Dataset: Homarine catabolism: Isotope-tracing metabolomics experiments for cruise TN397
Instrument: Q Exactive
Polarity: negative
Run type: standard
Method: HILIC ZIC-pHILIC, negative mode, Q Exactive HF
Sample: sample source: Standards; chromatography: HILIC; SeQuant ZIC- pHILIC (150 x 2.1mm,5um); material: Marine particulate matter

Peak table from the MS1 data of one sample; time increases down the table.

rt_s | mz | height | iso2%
404 | 112.0395 | 9.8e4 | -
404 | 137.0460 | 9.4e4 | -
404 | 213.0886 | 9.0e4 | -
404 | 176.0823 | 9.0e4 | -
404 | 139.0505 | 9.0e4 | -
404 | 174.0667 | 8.5e4 | -
404 | 85.0396 | 8.5e4 | -
404 | 191.0933 | 7.9e4 | -
404 | 204.0887 | 7.4e4 | -
404 | 158.0716 | 6.9e4 | -
404 | 72.9919 | 6.9e4 | -
404 | 150.0299 | 6.3e4 | -
404 | 80.0243 | 5.8e4 | -
404 | 239.1064 | 5.7e4 | -
404 | 203.0932 | 5.1e4 | -
404 | 125.0710 | 4.9e4 | -
404 | 211.0736 | 4.5e4 | -
404 | 169.0514 | 4.2e4 | -
405 | 78.9177 | 5.1e5 | -
405 | 114.9351 | 8.0e4 | -
405 | 71.0127 | 5.3e4 | -
406 | 324.9867 | 1.1e5 | -
406 | 346.1193 | 7.5e4 | -
406 | 248.7665 | 6.5e4 | -
407 | 96.9687 | 3.0e5 | -
407 | 157.0120 | 7.7e4 | -
407 | 215.0095 | 6.0e4 | -
407 | 374.0282 | 5.6e4 | -
407 | 142.9163 | 5.2e4 | -
407 | 93.0276 | 4.3e4 | -
409 | 228.0887 | 6.3e4 | -
409 | 61.0368 | 6.3e4 | -
409 | 201.0890 | 5.7e4 | -
409 | 121.0590 | 5.7e4 | -
410 | 199.1699 | 5.5e4 | -
411 | 123.0189 | 8.2e4 | -
411 | 76.0028 | 7.1e4 | -
411 | 146.0544 | 5.4e4 | -
412 | 73.0157 | 5.9e4 | -
413 | 228.0697 | 4.9e4 | -
414 | 94.9307 | 4.1e4 | -
415 | 114.9351 | 6.7e4 | -
416 | 148.1124 | 5.3e4 | -
418 | 61.0271 | 9.3e4 | -
418 | 117.0447 | 5.0e4 | -
418 | 183.0670 | 4.3e4 | -
420 | 122.0349 | 3.2e5 | -
420 | 84.0273 | 7.2e4 | -
420 | 114.9351 | 6.7e4 | -
420 | 129.0296 | 4.5e4 | -
420 | 222.9697 | 4.3e4 | -
421 | 76.9868 | 4.1e5 | -
421 | 109.0509 | 8.4e4 | -
421 | 68.0242 | 6.6e4 | -
421 | 82.9598 | 6.2e4 | -
421 | 238.1278 | 6.2e4 | -
421 | 149.0824 | 4.8e4 | -
422 | 61.0175 | 3.6e5 | -
422 | 142.0401 | 7.3e4 | -
423 | 129.0548 | 5.9e4 | -
423 | 93.0002 | 4.3e4 | -
424 | 139.0208 | 5.5e4 | -
425 | 191.0932 | 9.1e4 | -
425 | 112.0506 | 8.8e4 | -
425 | 112.0394 | 7.5e4 | -
425 | 193.0727 | 5.7e4 | -
425 | 108.0445 | 5.7e4 | -
426 | 235.9535 | 8.3e4 | -
427 | 349.1113 | 1.2e5 | -
427 | 114.9351 | 8.2e4 | -
428 | 122.0349 | 3.4e5 | -
428 | 277.0537 | 2.1e5 | -
428 | 152.0457 | 9.4e4 | -
428 | 140.0456 | 7.5e4 | -
428 | 210.0783 | 7.5e4 | -
428 | 146.0463 | 5.4e4 | -
428 | 151.0505 | 4.5e4 | -
428 | 226.9432 | 4.1e4 | -
429 | 66.0085 | 4.9e5 | -
429 | 124.0506 | 4.0e5 | -
429 | 76.9868 | 3.2e5 | -
429 | 108.0192 | 2.6e5 | -
429 | 189.0776 | 1.5e5 | -
429 | 76.0028 | 1.2e5 | -
429 | 117.0190 | 7.8e4 | -
429 | 199.0734 | 5.3e4 | -
429 | 100.0029 | 4.7e4 | -
430 | 140.0179 | 4.1e5 | -
430 | 79.9562 | 2.4e5 | -
430 | 214.0802 | 9.6e4 | -
430 | 299.0356 | 4.5e4 | -
431 | 139.0255 | 3.2e5 | -
431 | 311.9886 | 9.0e4 | -
431 | 136.9476 | 6.2e4 | -
431 | 112.0142 | 4.1e4 | -
432 | 87.0440 | 3.6e5 | -
432 | 146.0544 | 5.3e4 | -
432 | 221.1544 | 5.1e4 | -
432 | 93.0276 | 4.1e4 | -
432 | 172.0622 | 1.6e5 | -
